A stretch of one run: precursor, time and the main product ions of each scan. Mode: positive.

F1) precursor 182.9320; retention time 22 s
[56.9453, 18], [72.9422, 6], [92.9571, 5], [97.9658, 50],
[97.9711, 100], [99.9320, 4], [100.9305, 33], [100.9584, 9],
[101.9515, 5], [122.9791, 5], [124.8966, 16]

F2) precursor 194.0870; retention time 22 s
[77.0412, 5], [78.0426, 9], [82.9819, 5], [89.0338, 5],
[107.0496, 99], [108.0858, 5], [121.0937, 22], [130.0648, 6],
[135.0445, 100], [136.0498, 6], [176.1045, 6], [180.1046, 8]

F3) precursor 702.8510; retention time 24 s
[158.9577, 3], [218.9224, 3], [226.9511, 100], [227.9530, 6],
[230.9494, 3], [294.9380, 23], [354.9117, 3], [362.8555, 4],
[362.9304, 73], [362.9439, 20], [363.9234, 3], [407.3717, 4],
[430.9181, 29], [431.9839, 3], [498.9081, 12], [498.9531, 4],
[543.7616, 3], [551.8566, 4], [635.9981, 3]

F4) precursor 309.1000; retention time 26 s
[91.0634, 17], [97.0225, 13], [114.0608, 18], [119.0550, 11],
[124.9574, 11], [126.0529, 7], [126.0612, 10], [130.0510, 30],
[150.0620, 9], [180.0760, 9], [192.0571, 8], [192.0702, 8],
[201.0993, 11], [208.0626, 19], [209.1045, 10], [209.8732, 100],
[209.8821, 57], [210.8762, 25], [227.8841, 16], [250.9017, 65],
[250.9151, 10], [254.9154, 19]

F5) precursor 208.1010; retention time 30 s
[84.9592, 100], [93.0318, 6], [93.0699, 5], [103.0515, 5],
[105.0639, 6], [105.0699, 8], [107.0488, 28], [107.0704, 6],
[112.9225, 8], [116.9986, 5], [120.0763, 5], [120.9537, 13],
[135.0871, 5], [137.9691, 8], [145.0084, 8], [147.0044, 6],
[148.9442, 6], [149.0595, 21], [151.0663, 9], [160.9605, 5],
[163.0243, 12], [164.9137, 11]

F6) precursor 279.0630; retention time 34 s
[173.0530, 3], [201.0476, 100], [202.0484, 9], [202.0605, 2]

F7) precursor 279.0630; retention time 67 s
[201.0465, 100], [202.0527, 11]

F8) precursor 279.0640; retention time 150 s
[123.0066, 2], [173.0460, 3], [201.0475, 100], [202.0506, 10]

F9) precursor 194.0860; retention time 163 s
[77.0346, 6], [107.0477, 26], [107.0564, 42], [108.0536, 14],
[109.9809, 6], [135.0480, 100], [136.0387, 6], [136.1125, 6]

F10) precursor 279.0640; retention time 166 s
[173.0497, 3], [173.0625, 2], [201.0466, 100], [201.0585, 24],
[202.0425, 2], [202.0533, 8]

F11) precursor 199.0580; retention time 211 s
[55.9423, 20], [71.9323, 18], [71.9359, 7], [72.9421, 16],
[72.9883, 27], [88.9808, 8], [89.9330, 10], [89.9390, 15],
[89.9444, 14], [96.9620, 20], [96.9671, 17], [100.0827, 13],
[113.9577, 9], [113.9658, 33], [116.9295, 31], [116.9696, 16],
[116.9778, 100], [117.9329, 38], [117.9407, 12], [140.9599, 12],
[152.0656, 7], [157.1038, 9]

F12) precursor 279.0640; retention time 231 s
[129.0759, 2], [171.0378, 3], [173.0525, 6], [201.0458, 100],
[202.0510, 12]

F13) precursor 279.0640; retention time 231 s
[173.0478, 3], [201.0479, 100], [202.0496, 6], [202.0610, 2]

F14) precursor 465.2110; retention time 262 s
[113.9747, 58], [134.9471, 47], [153.0912, 80], [231.0518, 50],
[239.0917, 45], [257.9220, 50], [267.0948, 50], [323.8152, 62],
[336.0356, 45], [405.9736, 100], [422.1221, 52]

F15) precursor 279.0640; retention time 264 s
[173.0513, 6], [201.0471, 100], [202.0457, 2], [202.0576, 4]

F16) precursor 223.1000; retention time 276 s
[56.9401, 5], [56.9488, 7], [77.0447, 6], [93.9733, 6],
[93.9808, 7], [96.9765, 6], [97.9374, 6], [97.9681, 100],
[100.9332, 10], [103.0593, 5], [114.9487, 5], [119.0852, 11],
[122.9758, 5], [123.9487, 6], [135.1160, 5], [137.1010, 5],
[137.9593, 14], [137.9681, 9], [140.9681, 8], [140.9873, 10],
[141.9541, 6], [209.1206, 9]

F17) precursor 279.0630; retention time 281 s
[173.0522, 2], [201.0467, 100], [202.0517, 10]

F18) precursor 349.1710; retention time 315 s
[151.0014, 39], [153.9157, 51], [176.8892, 37], [197.0356, 61],
[207.1308, 71], [211.9091, 37], [219.0422, 41], [220.8857, 41],
[231.9509, 41], [245.0842, 41], [267.1323, 49], [291.1455, 39],
[291.1712, 43], [331.0250, 55], [331.1796, 37], [331.1895, 37],
[333.2141, 100]

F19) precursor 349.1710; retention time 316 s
[109.0730, 13], [128.1099, 15], [164.1352, 14], [166.0947, 17],
[171.0407, 13], [193.9055, 18], [204.9298, 25], [207.0988, 27],
[211.0938, 13], [222.1195, 14], [247.1400, 24], [259.1368, 13],
[263.0550, 14], [267.1353, 15], [331.1880, 100]

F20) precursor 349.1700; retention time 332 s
[133.0635, 44], [165.0486, 42], [183.0389, 40], [193.0533, 42],
[193.0889, 53], [196.9211, 44], [211.0083, 56], [213.1010, 47],
[221.0522, 89], [224.0755, 71], [225.0717, 53], [227.8846, 53],
[235.0030, 44], [245.0487, 64], [249.1378, 100], [263.1355, 44],
[277.1393, 53], [305.1591, 44], [306.1797, 58], [309.1258, 53],
[331.1638, 53], [332.2015, 44]

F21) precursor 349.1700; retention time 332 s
[145.9636, 48], [153.0244, 38], [178.9250, 45], [207.1062, 37],
[209.9445, 38], [217.0316, 29], [220.1007, 42], [221.0782, 28],
[235.1218, 28], [258.0983, 48], [261.1739, 28], [263.1587, 42],
[265.1039, 31], [273.8569, 29], [277.1427, 34], [291.1535, 100],
[292.1588, 32], [302.1561, 32], [331.1821, 85], [331.1958, 66]

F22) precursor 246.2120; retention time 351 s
[57.0726, 7], [70.0662, 33], [71.0830, 4], [71.0877, 3],
[83.9796, 4], [85.0989, 3], [88.0783, 90], [102.0927, 64],
[106.0844, 61], [106.0937, 20], [123.0844, 4], [124.0916, 34],
[148.0903, 4], [165.1214, 6], [184.2132, 15], [202.2138, 25],
[202.2229, 10], [226.0852, 5], [228.2342, 100], [229.0796, 4],
[229.1803, 6], [229.2389, 13]

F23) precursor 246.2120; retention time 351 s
[57.0725, 2], [70.0634, 13], [70.0689, 26], [88.0768, 100],
[89.0777, 9], [102.0914, 33], [102.1024, 5], [106.0866, 47],
[107.0860, 2], [122.0534, 3], [124.0869, 7], [155.0035, 2],
[165.1184, 6], [182.2007, 2], [189.0163, 6], [202.2116, 3],
[202.2270, 7], [228.2360, 75], [229.2343, 12]

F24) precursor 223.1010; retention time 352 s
[56.9433, 4], [79.0536, 6], [92.0527, 7], [93.0747, 6],
[94.9596, 4], [96.9376, 8], [96.9447, 10], [96.9722, 5],
[97.9471, 14], [97.9705, 100], [100.9364, 4], [103.9389, 5],
[119.0902, 6], [122.9449, 4], [122.9508, 6], [137.0593, 4],
[137.9727, 4], [141.9543, 5], [144.9496, 4], [153.0252, 5],
[156.0622, 12]

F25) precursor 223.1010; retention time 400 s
[84.0567, 6], [93.9771, 5], [96.9419, 19], [96.9736, 7],
[97.9704, 100], [100.9333, 11], [101.9554, 7], [107.0867, 7],
[113.9404, 5], [113.9612, 6], [121.0639, 6], [134.1090, 5],
[137.9634, 7], [137.9732, 7], [141.9681, 10], [144.1008, 5],
[147.0410, 7], [147.0800, 12], [149.0579, 6], [155.0134, 8],
[187.1102, 6], [193.0989, 5]

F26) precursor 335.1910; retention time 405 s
[84.9589, 97], [109.0652, 65], [113.0568, 65], [123.0398, 72],
[138.9820, 72], [147.0115, 79], [180.0750, 97], [181.1102, 65],
[201.0536, 65], [207.0827, 72], [235.9128, 79], [265.0048, 68],
[281.0753, 76], [317.2065, 100], [317.2162, 64], [319.2220, 79]

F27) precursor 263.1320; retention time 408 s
[81.0673, 3], [105.0680, 5], [119.0295, 3], [119.0902, 3],
[130.0575, 4], [130.9824, 3], [135.0040, 3], [147.0021, 3],
[180.9999, 3], [183.0713, 3], [190.9935, 3], [191.0062, 20],
[207.0312, 100], [207.0442, 24], [207.0959, 3], [208.0293, 2],
[223.1027, 3], [225.0487, 2], [235.1278, 3]

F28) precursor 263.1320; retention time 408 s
[75.0310, 6], [77.0377, 4], [79.0588, 5], [118.9816, 4],
[153.0258, 4], [161.0152, 4], [187.0546, 6], [191.0017, 8],
[191.0168, 4], [207.0285, 100], [207.0388, 55], [207.0484, 18],
[220.1419, 4]

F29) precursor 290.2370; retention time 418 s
[70.9828, 3], [71.0903, 3], [85.0914, 4], [86.0642, 4],
[95.0201, 3], [95.0932, 10], [118.0853, 6], [119.0099, 3],
[121.1073, 6], [156.9970, 3], [161.1367, 3], [175.1493, 4],
[176.9232, 3], [187.0272, 3], [192.1331, 3], [212.2486, 4],
[242.2464, 100], [242.2574, 34], [243.2532, 30], [249.1478, 7],
[272.2529, 4], [273.2621, 5]

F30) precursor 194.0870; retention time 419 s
[70.0100, 4], [77.0387, 7], [79.0518, 4], [81.0771, 11],
[82.9820, 4], [84.0203, 6], [96.9556, 4], [103.0616, 5],
[104.0508, 6], [107.0480, 10], [107.0536, 16], [107.0882, 5],
[110.0042, 6], [111.0112, 4], [123.0919, 5], [133.9878, 11],
[135.0468, 100], [136.0478, 5], [136.0554, 7], [174.9888, 7],
[179.0446, 12], [181.0853, 5]

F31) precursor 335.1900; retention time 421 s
[107.9740, 31], [139.0392, 31], [148.0827, 26], [178.1183, 26],
[179.0657, 25], [179.0999, 31], [191.1289, 36], [203.2417, 26],
[207.0966, 32], [219.1438, 31], [235.1496, 29], [245.1094, 25],
[253.1143, 100], [262.1169, 26], [278.1793, 26], [291.1540, 23],
[291.2005, 31], [295.1096, 48], [317.2169, 64], [318.2106, 23]

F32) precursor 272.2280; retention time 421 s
[71.0873, 4], [85.0519, 7], [86.0618, 29], [87.0674, 6],
[100.0701, 13], [100.0772, 41], [100.0851, 11], [100.1138, 7],
[118.0880, 12], [120.9702, 4], [128.1174, 10], [129.0697, 4],
[171.0298, 10], [198.0960, 4], [226.2607, 4], [231.1232, 4],
[231.1371, 5], [254.2448, 100], [254.2559, 77], [255.1802, 4],
[255.2498, 12], [255.2650, 20]

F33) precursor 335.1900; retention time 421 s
[83.0167, 57], [84.9575, 26], [120.0903, 56], [134.9986, 44],
[139.0580, 72], [209.0770, 34], [209.1216, 27], [220.0570, 24],
[221.1129, 26], [224.0452, 29], [224.1015, 28], [235.1493, 29],
[249.1411, 24], [249.1607, 74], [253.0898, 44], [254.1167, 24],
[263.1564, 28], [277.1548, 24], [277.1741, 45], [277.1838, 70],
[295.1216, 37], [317.2103, 100]

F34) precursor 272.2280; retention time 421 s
[60.9873, 5], [86.0599, 18], [95.0259, 7], [100.0745, 49],
[109.0628, 5], [116.9355, 4], [118.0851, 23], [126.9889, 4],
[137.9704, 5], [148.9917, 6], [149.0468, 5], [190.9453, 7],
[197.0846, 6], [212.2315, 4], [213.2401, 4], [227.2197, 10],
[230.1421, 4], [230.1514, 6], [232.0898, 4], [254.2484, 100],
[254.2623, 21], [255.2626, 21]

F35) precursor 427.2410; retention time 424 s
[91.0546, 100], [127.1110, 83], [180.9763, 62], [265.9706, 62],
[292.9908, 83], [299.9964, 97], [300.8266, 72], [310.2025, 69],
[341.9255, 76], [366.0053, 69], [393.2528, 79]

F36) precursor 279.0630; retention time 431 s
[171.0349, 3], [173.0511, 3], [201.0471, 100], [202.0514, 12]

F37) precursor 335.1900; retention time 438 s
[98.1015, 43], [119.0071, 43], [124.0923, 38], [137.0531, 55],
[174.9850, 98], [193.0965, 57], [207.1314, 81], [209.1304, 38],
[213.0591, 45], [248.0037, 49], [249.1232, 100], [253.0740, 49],
[253.1128, 94], [263.1611, 85], [277.1612, 49], [277.1772, 77],
[304.1402, 38], [317.2037, 38], [335.1879, 57]

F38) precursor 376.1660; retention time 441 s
[170.1138, 4], [185.0930, 4], [206.8791, 4], [207.0678, 4],
[214.0847, 4], [215.0919, 100], [215.1015, 25], [216.0993, 11],
[237.1150, 4], [254.0230, 4], [261.9901, 4], [262.9304, 4],
[274.1086, 5], [316.1575, 4], [319.1745, 4], [328.2217, 8],
[335.1143, 4], [337.1767, 4], [347.1096, 6]

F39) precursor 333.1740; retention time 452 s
[84.9583, 39], [112.9962, 96], [119.0894, 41], [128.8687, 65],
[137.0062, 73], [137.0417, 37], [160.1059, 41], [162.9454, 35],
[173.0202, 37], [191.0744, 55], [192.0643, 35], [207.0280, 37],
[211.1158, 39], [233.1116, 100], [241.0483, 45], [247.1183, 37],
[251.1307, 59], [257.1369, 37], [279.0834, 35], [293.0274, 39],
[327.9020, 43]

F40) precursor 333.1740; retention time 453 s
[59.0492, 33], [119.0607, 37], [143.0543, 83], [207.1030, 52],
[232.9073, 41], [233.0817, 35], [247.0643, 46], [247.0971, 37],
[251.1457, 89], [251.1563, 100], [289.1740, 44], [297.0542, 43],
[315.2269, 57], [316.9221, 37], [333.1707, 83]

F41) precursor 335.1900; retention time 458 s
[94.0401, 31], [133.0789, 30], [165.9668, 36], [167.9856, 41],
[170.9333, 33], [177.0948, 41], [178.0948, 34], [194.0842, 95],
[213.0678, 57], [221.1502, 31], [248.9110, 30], [249.1176, 30],
[253.1075, 31], [253.1276, 100], [258.9917, 30], [260.0579, 33],
[277.0728, 30], [278.1811, 36], [295.1055, 33], [308.0970, 30]

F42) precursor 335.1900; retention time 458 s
[99.0443, 24], [107.0508, 29], [126.9880, 29], [131.1310, 37],
[149.0242, 26], [149.1208, 25], [152.0882, 24], [159.1188, 26],
[162.1367, 51], [170.0445, 24], [209.1215, 25], [221.1549, 26],
[221.1654, 23], [235.0653, 25], [253.1085, 100], [254.0812, 24],
[271.2028, 24], [274.0739, 92], [277.0769, 30], [291.1328, 56],
[295.1157, 24], [317.1982, 30]

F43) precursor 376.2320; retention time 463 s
[84.9628, 5], [120.0865, 5], [126.0592, 6], [161.1000, 3],
[209.1282, 14], [209.1377, 6], [218.1270, 3], [219.1138, 4],
[258.1033, 3], [275.1777, 14], [275.1897, 4], [292.2032, 7],
[293.1843, 30], [293.1983, 17], [293.8244, 3], [302.1890, 100],
[303.1853, 7], [303.2038, 3], [335.1592, 3], [335.2221, 3],
[343.2406, 3], [344.2139, 3]

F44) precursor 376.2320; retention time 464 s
[140.0760, 3], [208.1418, 4], [208.1486, 7], [209.1295, 33],
[210.1130, 8], [211.1219, 6], [218.1283, 3], [219.1269, 4],
[231.0188, 5], [257.1678, 3], [259.1355, 4], [275.1752, 4],
[292.1925, 10], [292.2068, 34], [293.1868, 58], [293.2108, 6],
[294.1884, 6], [302.1876, 100], [303.1916, 21], [314.2548, 3],
[344.2380, 4], [358.2563, 9]

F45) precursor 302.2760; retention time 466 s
[57.0702, 6], [71.0846, 7], [85.1054, 16], [88.0707, 17],
[88.0766, 81], [102.0921, 28], [106.0837, 67], [118.9902, 6],
[119.0846, 7], [127.0707, 7], [173.1071, 9], [178.9115, 20],
[182.9669, 16], [189.1305, 7], [232.1658, 12], [241.2727, 8],
[256.2721, 12], [258.2746, 12], [261.1067, 7], [284.2925, 100],
[284.3056, 89], [285.2993, 32]

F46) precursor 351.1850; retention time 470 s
[122.0408, 7], [125.0203, 7], [135.0472, 9], [149.0540, 13],
[149.0650, 10], [152.8501, 6], [163.0731, 10], [179.0700, 7],
[191.1086, 6], [207.1035, 8], [209.0772, 6], [223.0952, 7],
[237.1149, 9], [249.1102, 100], [249.1485, 16], [250.1013, 7],
[250.1194, 7], [263.1237, 26], [263.1691, 18], [264.1235, 7],
[293.1743, 9], [305.1641, 6]

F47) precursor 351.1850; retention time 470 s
[122.0740, 8], [135.0480, 9], [149.0558, 10], [149.0651, 26],
[193.0757, 8], [193.0836, 12], [207.1131, 13], [207.1337, 19],
[221.1574, 22], [235.0939, 9], [235.1760, 18], [249.1086, 100],
[249.1437, 8], [249.1560, 10], [263.1280, 20], [263.1639, 22],
[269.1134, 8], [277.1439, 21], [277.1552, 8], [282.2736, 13],
[291.1504, 18], [305.1678, 12]

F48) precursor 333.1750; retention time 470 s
[83.0826, 26], [121.1059, 45], [151.0748, 35], [161.1299, 36],
[168.9927, 30], [192.1362, 28], [211.1065, 100], [220.0890, 36],
[249.1440, 35], [251.1333, 43]

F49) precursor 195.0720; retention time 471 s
[55.0530, 5], [67.0557, 4], [77.0402, 23], [92.0069, 6],
[93.0291, 4], [93.0349, 11], [94.9742, 4], [94.9960, 4],
[95.0451, 21], [95.0504, 78], [104.0592, 4], [113.9367, 5],
[121.0279, 100], [121.0376, 20], [136.9731, 4], [136.9915, 5],
[149.0597, 17], [167.0768, 9]

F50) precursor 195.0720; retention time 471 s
[53.0415, 4], [65.0344, 3], [67.9318, 3], [67.9361, 8],
[68.9468, 3], [71.9462, 3], [72.9344, 3], [76.0251, 3],
[77.0358, 20], [77.0416, 32], [78.0458, 8], [93.0334, 17],
[95.0493, 100], [107.0527, 8], [112.0124, 4], [121.0286, 85],
[121.0376, 24], [122.0195, 4], [122.0319, 14], [139.0449, 6],
[149.0571, 17], [167.0761, 3]

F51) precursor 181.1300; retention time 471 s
[56.9680, 5], [57.9380, 16], [67.0597, 9], [79.0574, 13],
[82.0663, 7], [95.0828, 5], [96.9631, 9], [98.9569, 21],
[98.9643, 100], [99.9398, 4], [99.9716, 10], [100.9619, 8],
[105.0744, 6], [123.8968, 6], [137.0122, 5], [140.0538, 12],
[154.1452, 5]

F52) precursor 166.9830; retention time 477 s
[77.0430, 13], [81.0716, 5], [84.9379, 7], [84.9565, 45],
[84.9618, 100], [84.9675, 24], [104.0588, 5], [107.0842, 5],
[108.9679, 6], [121.0608, 5], [125.0907, 7], [127.0530, 5],
[150.0851, 6]

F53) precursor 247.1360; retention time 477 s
[77.0387, 7], [99.0403, 5], [118.9518, 8], [124.0801, 14],
[124.0915, 100], [127.0507, 5], [147.0526, 4], [148.0876, 12],
[148.0949, 12], [149.0629, 4], [149.0829, 5], [157.9991, 4],
[158.0690, 4], [165.1143, 4], [173.0955, 5], [186.1276, 5],
[191.0050, 9], [212.1485, 7]

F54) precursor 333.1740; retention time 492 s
[85.0636, 36], [145.0227, 38], [149.1336, 68], [165.0538, 38],
[172.8620, 50], [173.0457, 40], [210.9150, 40], [211.1168, 48],
[232.0272, 54], [251.0902, 38], [251.1388, 60], [251.1487, 46],
[292.1749, 100]

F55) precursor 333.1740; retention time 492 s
[84.9597, 45], [136.9571, 27], [137.9662, 27], [159.0738, 30],
[189.0039, 31], [191.1420, 31], [204.9192, 30], [205.0828, 31],
[211.1042, 100], [235.0959, 51], [250.9151, 31], [251.1393, 38],
[251.1484, 27], [293.1745, 30], [319.1799, 30]

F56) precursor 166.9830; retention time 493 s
[62.0062, 4], [67.9319, 5], [84.9384, 5], [84.9598, 100],
[84.9672, 24], [111.0781, 6], [116.0712, 12], [123.1172, 3],
[126.0488, 6], [127.0790, 6], [131.0576, 4]

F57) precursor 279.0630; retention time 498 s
[173.0538, 3], [201.0467, 100], [202.0489, 6]

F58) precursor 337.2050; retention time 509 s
[94.0404, 15], [150.0673, 16], [164.0850, 16], [165.1007, 16],
[178.0948, 22], [178.1137, 13], [181.0898, 14], [193.1209, 38],
[207.1443, 21], [221.0873, 16], [221.1320, 22], [221.1532, 18],
[235.1302, 31], [235.1633, 13], [249.1483, 17], [249.1878, 16],
[251.1584, 22], [263.1583, 100], [277.1849, 47], [279.0876, 14],
[291.1875, 27], [291.2007, 32]

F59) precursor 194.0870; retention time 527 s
[77.0352, 5], [79.0505, 6], [93.0717, 10], [94.9755, 5],
[107.0523, 100], [107.0863, 6], [108.0518, 6], [109.0993, 5],
[112.0420, 6], [118.0703, 7], [121.0293, 6], [121.0646, 10],
[121.0968, 6], [122.0701, 7], [135.0416, 17], [135.0545, 15],
[135.1139, 6], [135.1208, 8], [136.0515, 7], [152.8706, 7],
[176.1418, 7], [180.0895, 14]

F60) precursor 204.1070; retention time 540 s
[91.0510, 4], [107.0736, 3], [108.0759, 3], [119.0827, 3],
[120.0835, 3], [121.0255, 3], [131.0865, 4], [143.0873, 3],
[160.0749, 5], [162.0860, 6], [162.1273, 3], [174.0883, 18],
[175.0864, 3], [177.0568, 9], [188.0649, 6], [188.1052, 58],
[188.1137, 66], [188.1525, 5], [189.1131, 100], [189.1282, 16],
[190.1149, 6], [190.1254, 10]

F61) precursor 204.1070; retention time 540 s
[84.0142, 3], [91.0547, 4], [107.0718, 5], [107.0808, 5],
[119.0824, 2], [120.0802, 2], [122.9762, 2], [130.0757, 2],
[133.0775, 4], [135.1022, 2], [145.0485, 2], [146.0747, 2],
[147.0786, 2], [163.0455, 4], [174.0912, 41], [175.0905, 3],
[175.0968, 4], [188.1078, 100], [189.0945, 2], [189.1176, 59],
[190.0913, 5], [190.1191, 4]

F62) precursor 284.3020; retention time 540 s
[67.0478, 33], [120.9462, 100], [125.9975, 93], [136.1188, 35],
[164.9303, 39], [212.1328, 37], [213.1562, 44], [242.1153, 44],
[243.1269, 48], [243.1383, 69]

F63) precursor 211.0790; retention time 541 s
[80.9764, 6], [81.0721, 7], [87.9573, 6], [88.9516, 23],
[98.9855, 100], [99.0965, 11], [105.0714, 6], [115.0531, 6],
[123.0855, 5], [126.9857, 7], [128.9923, 6], [136.1128, 6],
[165.1353, 6], [168.9918, 5], [189.0221, 7]

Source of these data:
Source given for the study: cover crops
Preparation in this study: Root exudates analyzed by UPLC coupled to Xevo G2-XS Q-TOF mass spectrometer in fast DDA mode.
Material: root exudate
Data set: CoverCrop RootExudates LCMS/MS DDA
